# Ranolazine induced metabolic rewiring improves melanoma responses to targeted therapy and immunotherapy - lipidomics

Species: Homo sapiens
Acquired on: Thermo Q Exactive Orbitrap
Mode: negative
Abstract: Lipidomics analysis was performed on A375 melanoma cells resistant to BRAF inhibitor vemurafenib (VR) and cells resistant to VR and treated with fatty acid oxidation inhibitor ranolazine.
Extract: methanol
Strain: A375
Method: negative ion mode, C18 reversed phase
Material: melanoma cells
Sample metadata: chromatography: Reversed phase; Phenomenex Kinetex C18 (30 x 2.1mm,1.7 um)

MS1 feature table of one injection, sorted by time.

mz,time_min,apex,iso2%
401.3022,2.13,1.0e4,-
476.2785,2.14,4.4e4,-
351.2219,2.14,3.8e4,-
551.2999,2.14,3.8e4,-
371.2805,2.14,3.3e4,-
566.3467,2.14,2.6e4,-
347.2595,2.14,1.4e4,-
266.1517,2.14,9.6e3,-
453.3223,2.14,9.3e3,-
176.8582,2.14,9.1e3,-
165.0548,2.14,8.5e3,-
447.1345,2.15,1.2e4,-
461.2763,2.15,1.1e4,-
337.2375,2.15,1.0e4,-
403.2341,2.15,1.0e4,-
329.1972,2.15,1.6e4,-
166.0501,2.15,9.0e3,-
526.2940,2.16,1.2e5,-
628.3625,2.16,2.0e4,-
427.2336,2.16,9.1e3,-
321.2108,2.17,8.0e4,-
429.2861,2.17,4.3e4,-
1222.3952,2.17,1.4e4,-
405.2137,2.17,1.1e4,-
439.3067,2.17,1.0e4,-
405.1772,2.17,9.7e3,-
309.2073,2.17,9.4e3,-
395.2472,2.17,3.0e4,-
353.2162,2.17,2.1e4,-
422.2683,2.17,1.9e4,-
490.3304,2.17,1.0e4,-
313.2751,2.18,4.5e4,-
355.0893,2.18,4.3e4,-
549.3673,2.18,3.7e4,-
163.0755,2.18,1.1e4,-
441.2859,2.18,1.1e4,-
439.2732,2.19,2.4e4,-
464.2784,2.19,1.5e4,-
568.9821,2.19,1.4e4,-
1222.1450,2.19,1.3e4,-
179.6175,2.19,1.1e4,-
483.2991,2.19,1.6e4,-
186.1210,2.19,1.1e4,-
457.3661,2.20,2.6e4,-
379.2468,2.20,2.6e4,-
216.1239,2.20,1.2e4,-
503.2865,2.20,1.2e4,-
480.3096,2.21,4.2e4,-
372.1607,2.21,2.6e4,-
540.3312,2.21,1.9e4,-
181.0863,2.21,1.6e4,-
595.3194,2.21,1.6e4,-
168.1022,2.21,1.1e4,-
164.0708,2.21,1.1e4,-
266.1515,2.21,1.0e4,-
147.0652,2.22,9.2e4,-
359.2443,2.22,5.9e4,-
191.1283,2.22,5.3e4,-
133.0495,2.22,4.4e4,-
177.0761,2.22,3.4e4,-
177.1125,2.22,2.5e4,-
207.1234,2.22,2.3e4,-
175.0968,2.22,2.1e4,-
149.0810,2.22,2.0e4,-
189.0763,2.22,1.8e4,-
127.0389,2.22,1.6e4,-
156.0657,2.22,1.4e4,-
154.0500,2.22,1.3e4,-
167.0818,2.22,1.2e4,-
466.3305,2.22,5.5e4,-
321.2437,2.22,1.6e4,-
211.1084,2.22,1.2e4,-
313.2025,2.22,1.0e4,-
390.2689,2.23,2.6e4,-
450.2721,2.23,2.0e4,-
557.2775,2.23,1.9e4,-
255.2468,2.23,1.6e4,-
193.0864,2.23,1.4e4,-
413.1819,2.23,1.1e4,-
637.3966,2.24,3.9e4,-
452.2788,2.24,1.6e5,-
621.3344,2.24,3.3e4,-
687.4126,2.24,3.2e4,-
750.4088,2.24,1.9e4,-
467.3375,2.24,1.8e4,-
429.1080,2.24,1.7e4,-
309.2438,2.24,1.6e4,-
411.2391,2.24,1.1e4,-
345.2285,2.25,1.0e5,-
191.1283,2.25,8.9e4,-
191.0919,2.25,5.5e4,-
205.1077,2.25,3.2e4,-
203.0921,2.25,2.9e4,-
233.1030,2.25,2.6e4,-
231.1237,2.25,2.2e4,-
172.0972,2.25,2.0e4,-
182.0816,2.25,1.7e4,-
144.0656,2.25,1.7e4,-
249.1708,2.25,1.7e4,-
405.2863,2.25,1.3e4,-
